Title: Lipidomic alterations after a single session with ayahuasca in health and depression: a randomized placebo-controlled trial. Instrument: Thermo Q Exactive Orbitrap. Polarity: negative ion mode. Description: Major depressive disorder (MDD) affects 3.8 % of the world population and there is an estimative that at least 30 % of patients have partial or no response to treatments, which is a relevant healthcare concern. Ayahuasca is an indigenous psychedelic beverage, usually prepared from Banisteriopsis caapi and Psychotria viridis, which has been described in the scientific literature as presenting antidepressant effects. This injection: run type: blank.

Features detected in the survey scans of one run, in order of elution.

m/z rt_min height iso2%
156.9985 8.82 1.9e5 -
141.0624 8.82 1.6e5 -
271.1913 8.82 1.5e5 -
445.2433 8.82 1.5e5 -
224.0234 8.83 1.8e5 -
320.9974 8.83 1.5e5 -
171.0201 8.83 1.3e5 -
325.2009 8.83 1.1e5 -
141.0107 8.85 3.1e5 -
495.3445 8.85 2.6e5 -
331.1767 8.85 2.1e5 -
203.9825 8.85 1.8e5 -
407.2938 8.85 1.7e5 -
387.3296 8.85 1.5e5 -
360.0168 8.85 1.4e5 -
694.3029 8.85 1.1e5 -
421.3000 8.86 2.0e5 -
259.1186 8.86 1.8e5 -
178.0954 8.86 1.8e5 -
225.1131 8.86 1.5e5 -
173.1183 8.86 1.5e5 -
200.9452 8.86 1.5e5 -
183.0330 8.86 1.4e5 -
257.1032 8.87 1.4e5 -
173.0819 8.87 1.1e5 -
127.0764 8.87 9.8e4 -
216.9921 8.88 3.7e5 -
331.1399 8.88 2.2e5 -
125.0972 8.88 1.9e5 -
681.3020 8.88 1.8e5 -
176.9810 8.88 1.4e5 -
562.2881 8.88 1.1e5 -
378.9852 8.88 1.1e5 -
229.0454 8.88 8.9e4 -
202.0294 8.89 3.3e5 -
373.1865 8.89 2.6e5 -
693.3016 8.89 2.2e5 -
839.5745 8.89 1.9e5 -
291.0076 8.89 1.6e5 -
457.9981 8.89 1.3e5 -
192.1395 8.89 1.2e5 -
216.9941 8.91 3.6e5 -
588.3070 8.91 1.8e5 -
532.2869 8.91 1.8e5 -
425.3645 8.91 1.7e5 -
173.0454 8.91 1.3e5 -
509.3599 8.92 3.5e5 -
625.2873 8.92 2.6e5 -
243.1602 8.92 2.1e5 -
318.9955 8.92 2.0e5 -
186.1137 8.92 1.7e5 -
256.9462 8.92 1.2e5 -
141.0226 8.93 3.0e5 -
200.9451 8.93 1.8e5 -
356.9650 8.93 1.7e5 -
287.0447 8.93 1.4e5 -
300.2627 8.93 1.4e5 -
157.0506 8.93 1.4e5 -
390.9143 8.93 1.3e5 -
219.9992 8.93 1.3e5 -
657.3703 8.94 2.8e5 -
465.0502 8.94 2.5e5 -
465.3710 8.94 2.4e5 -
203.9907 8.94 1.9e5 -
691.3391 8.94 1.6e5 -
448.2910 8.94 1.4e5 -
367.3583 8.95 2.8e5 -
209.9691 8.95 2.1e5 -
364.9853 8.95 1.9e5 -
551.3431 8.95 1.8e5 -
434.8611 8.95 1.6e5 -
517.2801 8.95 1.5e5 -
403.1963 8.95 1.2e5 -
325.3114 8.97 3.3e5 -
525.3095 8.97 2.6e5 -
694.2479 8.97 2.0e5 -
466.5768 8.97 1.9e5 -
411.3485 8.97 1.6e5 -
616.2720 8.98 2.4e5 -
126.9051 8.98 2.3e5 -
304.9642 8.98 2.2e5 -
466.2651 8.98 2.0e5 -
174.9925 8.98 1.9e5 -
116.0800 8.98 1.4e5 -
239.1289 8.99 2.0e5 -
446.2606 8.99 2.0e5 -
441.0181 8.99 2.0e5 -
227.1654 8.99 1.8e5 -
558.3026 8.99 1.3e5 -
363.0426 8.99 1.2e5 -
548.2586 9.00 2.1e5 -
279.0391 9.00 1.7e5 -
605.2509 9.00 1.5e5 -
187.1341 9.00 1.2e5 -
245.9969 9.00 1.1e5 -
563.2744 9.01 3.3e5 -
519.3491 9.01 2.9e5 -
228.2050 9.01 2.8e5 -
793.5680 9.01 2.4e5 -
391.3056 9.01 2.3e5 -
